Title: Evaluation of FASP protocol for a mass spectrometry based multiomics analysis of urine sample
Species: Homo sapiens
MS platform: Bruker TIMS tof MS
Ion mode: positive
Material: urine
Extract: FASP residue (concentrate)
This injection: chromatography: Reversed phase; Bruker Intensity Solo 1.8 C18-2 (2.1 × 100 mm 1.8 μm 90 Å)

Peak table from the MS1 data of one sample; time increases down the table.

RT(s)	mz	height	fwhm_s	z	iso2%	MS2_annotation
358	185.080	1.5e4	5	1	-
359	762.866	2.3e4	5	2	-
359	330.081	1.9e4	6	-	-	C13H16NO9+
360	181.071	6.8e4	6	1	-
360	195.076	2.0e4	7	1	-
360	326.086	3.9e4	6	1	4
360	288.179	3.3e4	8	1	4	CAR 7:1;O, C14H25NO5 [M+H]+
360	150.054	3.3e4	10	1	-	C8H8NO2+
360	348.068	2.6e4	10	-	-
360	132.044	2.5e4	11	1	-
361	326.036	3.5e4	5	1	10
361	257.185	1.8e4	4	1	-	C13H25N2O3+
362	507.684	2.0e4	4	2	-
362	301.138	1.3e4	6	1	-
364	413.140	1.4e5	5	1	4	C15H21N6O8+
364	281.098	1.4e5	5	1	2	C10H13N6O4+
364	261.143	1.7e4	5	1	-
364	928.408	1.6e4	4	2	-
365	255.133	1.6e4	5	1	-	C12H19N2O4+
366	354.153	4.2e4	4	1	3	C17H24NO7+
368	281.112	4.2e4	5	1	3	C13H17N2O5+
368	196.060	3.3e4	6	1	-	C9H10NO4+
368	316.174	2.1e4	6	1	-	CAR 8:2;O2, C15H25NO6 [M+H]+
368	121.028	1.5e4	7	-	-
368	211.082	1.2e4	5	1	-
369	346.221	1.7e4	4	1	-	CAR 10:1;O2, C17H31NO6 [M+H]+
370	340.101	4.5e4	6	1	4	C15H18NO8+
370	85.028	2.6e4	5	1	-
370	187.096	2.1e4	5	-	-	C9H15O4+
370	386.191	1.3e4	5	1	-
370	246.169	3.1e5	5	1	2
370	283.174	6.1e4	5	1	-	C12H26O7 [M+H]+
370	305.156	4.3e4	5	1	4
371	1073.956	1.7e4	5	2	-
373	211.057	3.4e4	5	1	-
375	338.133	2.1e4	6	1	-
375	254.174	1.3e4	5	1	-
375	151.038	1.2e5	6	1	1
375	226.070	9.8e4	6	1	2	C10H12NO5+
375	248.052	2.4e4	6	1	-
